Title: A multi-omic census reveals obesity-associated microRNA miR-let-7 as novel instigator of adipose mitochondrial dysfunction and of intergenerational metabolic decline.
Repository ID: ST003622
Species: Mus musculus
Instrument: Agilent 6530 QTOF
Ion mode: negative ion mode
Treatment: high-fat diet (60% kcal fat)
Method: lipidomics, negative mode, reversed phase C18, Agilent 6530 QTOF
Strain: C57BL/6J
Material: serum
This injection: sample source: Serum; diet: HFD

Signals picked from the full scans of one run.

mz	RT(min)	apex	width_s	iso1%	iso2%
1213.684	1.20	2.7e3	7	67	31
515.269	1.20	1.9e3	6	-	-
138.021	1.20	1.7e3	34	-	-
171.137	1.20	1.7e3	4	-	-
568.341	1.20	1.3e3	5	-	-
761.449	1.20	1.2e3	12	-	-
584.350	1.20	3.2e3	7	50	-
502.296	1.20	2.7e3	7	-	-
652.337	1.20	1.4e3	7	-	-
391.225	1.20	1.1e3	5	-	-
614.366	1.21	3.2e3	8	-	-
292.031	1.21	3.1e3	28	-	-
531.338	1.21	2.5e3	3	-	-
121.033	1.21	1.9e3	57	-	-
441.264	1.21	1.9e3	11	-	-
532.313	1.21	1.8e3	4	48	-
1627.010	1.21	1.3e3	5	91	62
1571.020	1.21	1.2e3	4	83	-
183.011	1.21	1.1e3	3	-	-
232.977	1.22	3.3e3	31	-	-
558.341	1.22	2.3e3	10	-	-
800.360	1.22	2.0e3	8	-	-
592.301	1.22	1.4e3	4	-	-
753.190	1.22	1.3e3	12	-	-
467.284	1.23	1.3e3	7	-	-
583.361	1.24	1.7e3	2	-	-
1157.695	1.24	1.3e3	11	-	-
794.340	1.25	2.6e3	11	-	-
947.610	1.25	1.5e3	5	72	-
734.326	1.25	1.2e3	8	-	-
301.004	1.25	3.3e3	31	-	-
415.233	1.25	2.3e3	6	36	-
431.238	1.25	2.1e3	5	-	-
303.002	1.25	1.9e3	16	-	-
876.342	1.25	1.7e3	11	48	-
616.289	1.25	1.2e3	4	-	-
314.981	1.25	1.1e3	20	-	-
217.122	1.27	2.3e3	18	-	-
415.304	1.27	1.6e3	20	-	-
390.279	1.27	1.1e3	5	-	-
335.214	1.27	1.1e3	7	-	-
471.245	1.27	1.1e3	3	-	-
317.175	1.28	2.0e3	7	-	-
269.089	1.28	1.9e3	9	-	-
397.237	1.28	1.6e3	11	-	-
241.218	1.28	1.5e3	40	-	-
512.326	1.28	1.2e3	10	-	-
253.035	1.29	2.1e3	12	-	-
247.172	1.29	1.8e3	6	-	-
387.202	1.29	1.6e3	5	-	-
625.325	1.29	1.4e3	2	-	-
377.229	1.29	1.2e3	6	-	-
202.040	1.29	1.1e3	9	-	-
295.228	1.30	3.1e3	10	-	-
197.051	1.30	2.5e3	43	-	-
195.085	1.30	1.9e3	10	-	-
413.271	1.30	1.7e3	6	-	-
717.421	1.30	1.6e3	11	-	-
421.155	1.30	1.6e3	6	-	-
311.171	1.30	1.1e3	27	-	-
221.020	1.31	2.3e3	6	-	-
598.372	1.31	1.7e3	7	55	-
381.251	1.31	1.2e3	8	-	-
239.064	1.32	1.6e3	5	-	-
363.176	1.32	1.6e3	5	-	-
239.125	1.32	1.2e3	22	-	-
267.093	1.32	1.2e3	7	-	-
233.026	1.33	1.4e3	10	-	-
101.004	1.34	1.9e3	34	-	-
227.202	1.34	1.6e3	37	-	-
335.037	1.34	1.4e3	18	-	-
565.183	1.34	1.4e3	5	-	-
660.348	1.34	1.1e3	7	-	-
1101.708	1.35	2.8e3	6	62	26
506.325	1.35	2.5e3	8	44	-
299.259	1.35	3.3e3	9	-	-
1183.711	1.35	1.2e3	4	53	-
367.233	1.36	3.1e3	9	-	-
217.122	1.36	2.3e3	6	-	-
820.357	1.36	1.9e3	9	-	-
826.372	1.36	1.9e3	8	-	-
908.373	1.36	1.3e3	9	38	-
640.377	1.36	1.2e3	4	-	-
634.333	1.36	1.2e3	10	-	-
172.034	1.36	1.2e3	13	-	-
374.994	1.37	2.5e3	96	-	-
225.005	1.37	2.4e3	7	-	-
902.358	1.38	1.5e3	9	-	-
203.029	1.39	1.2e3	19	-	-
321.003	1.39	1.2e3	14	-	-
673.396	1.39	1.8e3	12	61	-
366.236	1.39	1.2e3	8	-	-
560.303	1.40	1.7e3	9	-	-
337.228	1.40	1.4e3	4	-	-
202.035	1.40	1.3e3	9	-	-
631.381	1.40	1.1e3	15	-	-
181.011	1.41	1.1e3	7	-	-
354.219	1.43	1.8e3	7	-	-
560.300	1.43	1.7e3	5	-	-
629.191	1.44	1.2e3	6	-	-
276.994	1.44	2.6e3	36	-	-
359.000	1.45	1.4e3	22	-	-
277.185	1.47	1.9e3	23	-	-
422.138	1.47	1.3e3	17	-	-
468.301	1.47	1.1e3	12	-	-
536.264	1.48	2.2e3	7	-	-
373.011	1.48	1.4e3	12	-	-
454.268	1.49	2.5e3	9	-	-
171.097	1.49	1.4e3	13	-	-
650.368	1.49	1.2e3	7	56	-
425.270	1.49	2.2e3	14	-	-
482.151	1.49	1.1e3	16	-	-
629.368	1.51	2.5e3	12	-	-
217.123	1.51	2.5e3	8	-	-
630.375	1.51	2.2e3	13	-	-
233.029	1.51	1.9e3	20	-	-
158.938	1.52	1.2e3	14	-	-
305.219	1.53	1.5e3	13	-	-
219.007	1.54	1.4e3	10	-	-
307.196	1.54	1.3e3	4	-	-
397.228	1.56	1.6e3	19	-	-
423.150	1.56	1.3e3	9	37	-
422.141	1.56	1.3e3	6	-	-
195.085	1.57	1.5e3	7	-	-
116.974	1.58	2.1e3	36	-	-
436.283	1.58	1.5e3	5	-	-
353.204	1.59	2.7e3	13	-	-
266.152	1.59	1.2e3	10	-	-
158.939	1.60	1.4e3	4	-	-
146.973	1.60	1.3e3	5	-	-
283.036	1.60	1.3e3	6	-	-
566.378	1.61	1.7e3	3	-	-
132.869	1.61	1.5e3	17	-	-
566.382	1.62	2.0e3	6	-	-
197.965	1.62	1.9e3	22	-	-
422.148	1.62	1.3e3	15	-	-
585.347	1.63	2.6e3	16	47	-
297.245	1.64	2.3e3	8	-	-
331.189	1.64	2.1e3	7	-	-
400.150	1.64	2.0e3	4	-	-
382.290	1.64	1.4e3	5	-	-
482.149	1.64	1.1e3	6	-	-
227.200	1.64	1.6e3	14	-	-
541.319	1.65	2.1e3	17	-	-
382.294	1.65	1.4e3	7	-	-
594.369	1.65	1.1e3	8	-	-
181.072	1.66	1.7e3	8	-	-
423.145	1.66	1.5e3	5	-	-
213.187	1.67	2.1e3	9	-	-
627.018	1.67	1.9e3	26	-	-
422.142	1.67	1.5e3	6	-	-
423.153	1.67	1.4e3	5	-	-
174.004	1.68	2.6e3	28	-	-
389.194	1.68	1.6e3	7	-	-
283.034	1.68	1.3e3	4	-	-
349.243	1.68	1.1e3	6	-	-
255.013	1.68	1.1e3	23	-	-
221.014	1.69	1.8e3	7	-	-
584.379	1.70	2.4e3	6	-	-
305.216	1.70	1.8e3	24	-	-
337.224	1.70	1.2e3	5	-	-
146.977	1.71	1.2e3	11	-	-
158.939	1.73	1.4e3	9	-	-
482.153	1.73	1.2e3	11	-	-
215.037	1.73	1.2e3	12	-	-
155.004	1.73	1.9e3	11	-	-
373.013	1.73	1.7e3	22	-	-
171.099	1.73	1.2e3	3	-	-
359.001	1.73	1.1e3	13	-	-
309.178	1.74	2.9e3	23	-	-
283.264	1.74	2.2e3	93	-	-
253.032	1.74	1.6e3	17	-	-
423.273	1.74	1.6e3	7	-	-
703.004	1.74	1.3e3	24	-	-
376.102	1.75	1.9e3	23	-	-
500.176	1.75	1.3e3	28	-	-
130.945	1.75	1.1e3	14	-	-
448.179	1.76	1.2e3	15	-	-
233.027	1.77	1.6e3	9	-	-
266.155	1.77	1.1e3	6	-	-
138.021	1.78	1.7e3	16	-	-
551.032	1.78	1.4e3	27	-	-
422.137	1.79	2.1e3	7	-	-
401.138	1.79	1.8e3	27	-	-
335.035	1.79	1.7e3	24	-	-
301.009	1.79	1.5e3	18	-	-
687.410	1.79	1.1e3	9	-	-
355.226	1.80	1.1e3	6	-	-
764.438	1.81	1.2e3	8	-	-
221.022	1.82	2.8e3	7	-	-
301.005	1.82	2.3e3	12	-	-
217.122	1.82	2.1e3	6	-	-
234.978	1.82	2.1e3	36	-	-
195.086	1.82	2.0e3	38	-	-
151.000	1.82	1.8e3	55	-	-
253.035	1.82	1.6e3	10	-	-
223.140	1.82	1.4e3	12	-	-
822.370	1.83	3.1e3	10	48	19
283.035	1.83	1.9e3	10	-	-
269.095	1.83	1.8e3	13	-	-
181.012	1.83	1.8e3	4	-	-
375.179	1.83	1.4e3	13	-	-
202.037	1.83	1.3e3	3	-	-
352.213	1.83	1.3e3	16	-	-
828.387	1.83	3.0e3	13	-	-
904.372	1.83	2.4e3	12	-	-
292.031	1.83	2.4e3	13	-	-
101.004	1.83	2.0e3	19	-	-
337.234	1.83	1.7e3	8	-	-
501.257	1.83	1.2e3	6	-	-
225.006	1.84	3.0e3	42	-	-
269.089	1.84	1.6e3	5	-	-
172.033	1.84	1.5e3	6	-	-
1629.100	1.84	1.4e3	5	115	56
203.032	1.84	1.3e3	10	-	-
1352.750	1.84	1.1e3	8	40	-
620.333	1.84	1.1e3	9	-	-
1269.746	1.85	3.0e3	7	59	29
612.388	1.85	2.1e3	8	46	-
463.286	1.85	2.1e3	9	45	-
212.103	1.85	1.2e3	10	-	-
642.398	1.86	2.2e3	6	-	-
568.360	1.86	2.0e3	10	46	22
181.010	1.86	1.9e3	7	-	-
829.395	1.86	1.5e3	13	-	-
240.978	1.86	1.2e3	20	-	-
447.210	1.86	1.2e3	9	-	-
561.342	1.86	1.2e3	10	-	-
358.297	1.87	3.1e3	5	28	-
1263.728	1.87	1.6e3	7	66	-
829.387	1.87	1.3e3	15	-	-
741.370	1.88	3.2e3	10	45	-
643.391	1.88	1.9e3	12	-	-
252.206	1.88	1.7e3	7	-	-
586.376	1.88	1.5e3	9	-	-
475.212	1.88	2.7e3	16	31	-
253.032	1.88	1.6e3	13	-	-
1351.747	1.88	1.3e3	7	-	-
640.341	1.89	1.4e3	9	-	-
219.006	1.89	1.4e3	18	-	-
333.205	1.90	2.5e3	6	-	-
300.009	1.90	1.6e3	24	-	-
482.155	1.90	1.4e3	10	-	-
179.015	1.90	1.1e3	15	-	-
255.011	1.90	1.1e3	7	-	-
221.026	1.91	2.7e3	5	-	-
419.255	1.91	1.4e3	13	-	-
762.355	1.91	1.3e3	13	-	-
400.148	1.92	3.3e3	104	-	-
910.389	1.92	1.7e3	14	54	-
437.290	1.92	1.6e3	8	-	-
233.024	1.92	1.3e3	4	-	-
134.048	1.92	1.1e3	12	-	-
155.005	1.92	2.0e3	4	-	-
986.373	1.92	1.1e3	16	-	-
340.126	1.93	2.0e3	29	-	-
172.031	1.93	1.4e3	5	-	-
221.023	1.94	2.3e3	3	-	-
720.413	1.94	1.2e3	9	55	-
299.203	1.95	1.6e3	8	-	-
138.021	1.96	1.5e3	30	-	-
482.152	1.96	1.3e3	23	-	-
337.229	1.96	1.1e3	6	-	-
644.317	1.97	1.3e3	7	46	-
215.035	1.97	1.1e3	12	-	-
422.139	1.99	1.7e3	6	-	-
373.010	1.99	1.6e3	4	-	-
430.158	1.99	1.4e3	46	-	-
294.182	1.99	1.1e3	18	-	-
283.035	2.00	1.4e3	10	-	-
401.135	2.01	1.8e3	5	-	-
233.029	2.02	1.9e3	21	-	-
500.176	2.02	1.4e3	25	-	-
276.992	2.03	2.5e3	10	-	-
253.036	2.03	1.3e3	8	-	-
417.040	2.03	1.1e3	5	-	-
422.142	2.04	1.8e3	5	-	-
101.007	2.04	1.6e3	3	-	-
421.255	2.04	1.2e3	6	-	-
269.091	2.04	1.1e3	5	-	-
217.122	2.05	2.3e3	6	-	-
239.202	2.06	1.9e3	14	-	-
118.971	2.06	1.2e3	11	-	-
423.146	2.07	1.6e3	12	-	-
202.030	2.08	1.1e3	2	-	-
473.211	2.09	1.9e3	9	-	-
337.230	2.09	1.3e3	12	-	-
171.098	2.09	1.2e3	7	-	-
391.210	2.11	3.3e3	6	24	-
216.938	2.11	1.8e3	3	-	-
363.176	2.11	1.3e3	7	-	-
599.359	2.11	1.3e3	10	-	-
543.301	2.11	1.3e3	7	-	-
467.195	2.11	1.2e3	6	-	-
239.060	2.11	1.2e3	5	-	-
134.867	2.12	1.9e3	39	-	-
555.217	2.12	1.4e3	6	-	-
391.207	2.12	3.1e3	9	26	-
422.148	2.12	1.8e3	4	-	-
312.180	2.12	1.3e3	7	-	-
339.211	2.12	1.3e3	11	-	-
385.191	2.13	1.4e3	7	-	-
138.023	2.13	1.3e3	8	-	-
155.004	2.14	1.9e3	15	-	-
325.185	2.14	1.3e3	14	-	-
423.153	2.15	1.7e3	7	-	-
384.312	2.16	2.8e3	8	29	-
305.217	2.16	1.5e3	7	-	-
146.975	2.16	1.4e3	10	-	-
223.140	2.16	1.3e3	3	-	-
300.011	2.17	1.5e3	29	-	-
983.006	2.17	1.2e3	12	-	-
538.999	2.18	1.7e3	53	-	-
596.389	2.18	1.5e3	7	-	-
225.005	2.19	2.1e3	32	-	-
225.008	2.20	2.0e3	6	-	-
202.035	2.20	1.2e3	10	-	-
217.123	2.21	2.4e3	5	-	-
456.997	2.21	1.8e3	90	-	-
423.149	2.21	1.9e3	23	-	-
253.036	2.22	1.2e3	4	-	-
256.238	2.23	2.3e3	85	-	-
422.147	2.24	1.7e3	12	-	-
305.214	2.24	1.6e3	3	-	-
299.258	2.24	1.4e3	11	-	-
283.035	2.25	1.4e3	5	-	-
422.141	2.26	1.8e3	12	-	-
435.206	2.26	1.1e3	12	-	-
174.003	2.27	2.9e3	51	-	-
253.031	2.27	1.3e3	10	-	-
219.006	2.27	1.3e3	24	-	-
146.972	2.28	1.6e3	14	-	-
621.001	2.28	1.5e3	50	-	-
359.000	2.28	1.3e3	37	-	-
441.231	2.29	3.2e3	9	24	-
389.290	2.29	2.9e3	48	-	-
335.034	2.29	1.4e3	5	-	-
523.229	2.31	1.5e3	4	-	-
240.978	2.31	1.1e3	32	-	-
209.006	2.31	1.2e3	22	-	-
381.237	2.33	1.1e3	8	-	-
321.001	2.33	1.1e3	5	-	-
383.223	2.35	1.9e3	8	-	-
555.337	2.35	1.4e3	14	43	-
221.018	2.36	1.7e3	12	-	-
138.021	2.36	1.4e3	24	-	-
500.184	2.36	1.4e3	3	-	-
282.253	2.36	1.3e3	84	-	-
372.311	2.36	1.1e3	7	-	-
61.990	2.37	3.3e3	65	-	-
233.029	2.38	1.7e3	28	-	-
983.013	2.39	1.1e3	13	-	-
217.121	2.40	2.2e3	4	-	-
403.123	2.41	1.2e3	29	-	-
121.031	2.41	1.2e3	4	-	-
585.349	2.42	1.9e3	11	-	-
581.231	2.42	1.8e3	9	30	-
500.174	2.42	1.3e3	8	-	-
663.234	2.42	1.2e3	9	-	-
563.287	2.43	1.3e3	9	52	-
623.300	2.43	1.1e3	3	-	-
711.314	2.44	2.4e3	8	53	19
411.209	2.44	2.1e3	8	-	-
807.433	2.44	1.7e3	7	51	-
311.173	2.44	1.6e3	26	-	-
171.101	2.44	1.6e3	12	-	-
657.215	2.44	1.6e3	7	-	-
533.292	2.44	1.6e3	8	-	-
575.213	2.44	1.5e3	8	-	-
741.511	2.44	1.2e3	5	-	-
389.195	2.45	2.3e3	8	29	-
493.212	2.45	2.2e3	8	-	-
401.135	2.45	1.8e3	23	-	-
365.236	2.45	1.3e3	11	-	-
793.318	2.45	1.3e3	8	40	-
523.262	2.46	2.5e3	8	37	44
953.596	2.46	2.0e3	5	64	42
806.440	2.46	1.6e3	8	-	-
578.327	2.46	1.6e3	9	51	-
321.208	2.46	1.3e3	15	-	-
500.227	2.46	1.1e3	4	-	-
391.259	2.46	1.1e3	8	-	-
179.057	2.46	1.7e3	12	-	-
381.230	2.46	1.1e3	8	-	-
551.288	2.47	2.3e3	9	-	-
337.228	2.47	2.2e3	9	-	-
454.125	2.47	1.3e3	4	-	-
253.035	2.48	1.1e3	4	-	-
441.250	2.49	1.5e3	10	-	-
155.004	2.50	1.9e3	16	-	-
146.972	2.51	1.4e3	6	-	-
464.312	2.51	1.4e3	8	-	-
195.088	2.51	1.3e3	5	-	-
655.422	2.52	2.8e3	6	56	-
197.054	2.52	1.4e3	2	-	-
983.006	2.52	1.1e3	14	-	-
500.175	2.53	1.3e3	12	-	-
325.190	2.53	1.3e3	4	-	-
221.015	2.54	1.5e3	6	-	-
388.029	2.55	1.3e3	6	-	-
